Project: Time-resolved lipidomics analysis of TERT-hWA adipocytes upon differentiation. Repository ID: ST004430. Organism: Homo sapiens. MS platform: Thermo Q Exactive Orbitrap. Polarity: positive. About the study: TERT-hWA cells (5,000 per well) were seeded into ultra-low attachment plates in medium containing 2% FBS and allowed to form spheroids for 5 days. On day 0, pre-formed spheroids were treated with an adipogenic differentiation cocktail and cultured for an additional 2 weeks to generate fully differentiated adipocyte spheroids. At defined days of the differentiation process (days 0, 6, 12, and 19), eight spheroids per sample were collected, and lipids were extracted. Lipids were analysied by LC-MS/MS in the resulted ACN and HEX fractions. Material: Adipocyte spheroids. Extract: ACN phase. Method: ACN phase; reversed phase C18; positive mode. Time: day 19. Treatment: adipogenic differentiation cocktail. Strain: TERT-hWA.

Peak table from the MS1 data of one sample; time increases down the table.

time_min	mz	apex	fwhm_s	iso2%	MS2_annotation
0.77	352.898	1.4e7	8	-
0.77	342.869	1.3e7	8	-
0.77	410.856	1.1e7	8	-
0.77	420.885	9.8e6	8	-
0.77	400.828	9.4e6	8	-
0.77	284.910	9.3e6	8	-
0.77	332.840	8.7e6	8	-
0.77	344.866	8.4e6	8	-
0.77	274.881	8.2e6	8	-
0.77	402.825	8.2e6	8	-
0.77	334.837	8.1e6	8	-
0.77	362.926	8.0e6	8	-
0.77	261.131	7.9e6	8	-
0.77	294.939	7.8e6	8	-
0.77	412.853	6.6e6	8	-
0.77	478.844	6.0e6	8	-
0.77	468.815	5.9e6	8	-
0.77	470.812	5.8e6	8	-
0.77	276.879	5.0e6	8	-
0.77	488.873	4.8e6	8	-
0.77	430.914	4.6e6	8	-
0.77	354.894	4.6e6	8	-
0.77	305.157	4.5e6	8	-
0.77	536.803	3.6e6	8	-
0.77	480.841	3.6e6	8	-
0.77	538.800	3.4e6	8	-
0.77	422.882	3.3e6	8	-
0.77	546.832	2.9e6	8	-
0.77	286.907	2.7e6	8	-
0.77	404.821	2.4e6	8	-
0.77	349.183	2.3e6	8	-
0.77	556.860	2.3e6	11	-
0.77	548.829	2.2e6	11	-
0.77	498.902	1.8e6	11	-
0.77	490.870	1.7e6	11	-
0.77	614.819	1.6e6	11	-
0.77	437.236	1.2e6	8	-
0.77	262.201	1.1e6	8	-
0.77	525.289	6.3e5	11	-
0.77	297.102	5.8e5	8	-
0.77	569.315	4.9e5	8	-
0.77	564.360	3.1e5	11	-
0.77	269.209	2.4e5	16	-
0.77	292.212	2.4e5	11	-
0.81	363.199	2.3e6	8	-
0.81	275.147	1.8e6	8	-
0.81	319.173	1.7e6	8	-
0.81	393.210	1.3e6	11	-
0.81	300.202	1.1e6	11	-
0.81	289.126	1.1e6	8	-
0.81	344.228	1.0e6	11	-
0.81	388.254	8.2e5	11	-
0.81	481.262	7.7e5	11	-
0.81	432.281	6.2e5	11	-
0.81	256.176	6.1e5	11	-
0.81	476.307	5.9e5	11	-
0.81	301.141	5.8e5	21	-
0.81	353.117	5.5e5	11	-
0.81	347.168	4.4e5	8	-
0.81	259.116	4.4e5	11	-
0.81	258.110	3.9e5	13	-
0.81	520.333	3.8e5	11	-
0.81	283.175	3.7e5	11	-
0.81	378.901	3.7e5	11	-
0.81	310.913	3.4e5	13	-
0.81	335.125	3.3e5	24	-
0.81	267.145	2.6e5	11	-
0.81	457.278	2.4e5	19	-
0.81	310.223	2.4e5	19	-
0.81	281.162	2.1e5	16	-
0.81	613.342	1.9e5	11	-
0.85	261.075	5.1e6	8	-
0.85	367.133	4.7e6	8	-
0.85	273.167	2.8e6	13	-
0.85	331.209	2.1e6	8	-
0.85	358.122	2.0e6	8	-
0.85	267.157	1.8e6	13	-
0.85	421.241	1.4e6	8	-
0.85	284.207	1.4e6	16	-	C12H30NO6+
0.85	309.127	1.3e6	13	-
0.85	389.114	1.0e6	8	-
0.85	257.223	9.6e5	8	-
0.85	416.286	8.5e5	8	-	C18H42NO9+
0.85	317.194	4.3e5	13	-
0.85	375.236	4.1e5	8	-
0.85	257.136	4.0e5	13	-
0.85	259.152	3.8e5	13	-
0.85	346.184	3.3e5	8	-
0.85	474.328	3.2e5	8	-
0.85	342.249	3.1e5	8	-
0.85	286.127	3.0e5	8	-
0.85	251.126	3.0e5	16	-
0.85	372.260	2.9e5	8	-
0.85	265.141	2.8e5	16	-
0.85	328.233	2.6e5	11	-
0.85	317.174	2.5e5	8	-
0.85	534.349	2.5e5	8	-
0.85	309.167	2.5e5	11	-
0.85	548.365	2.4e5	8	-
0.85	298.223	2.4e5	11	-
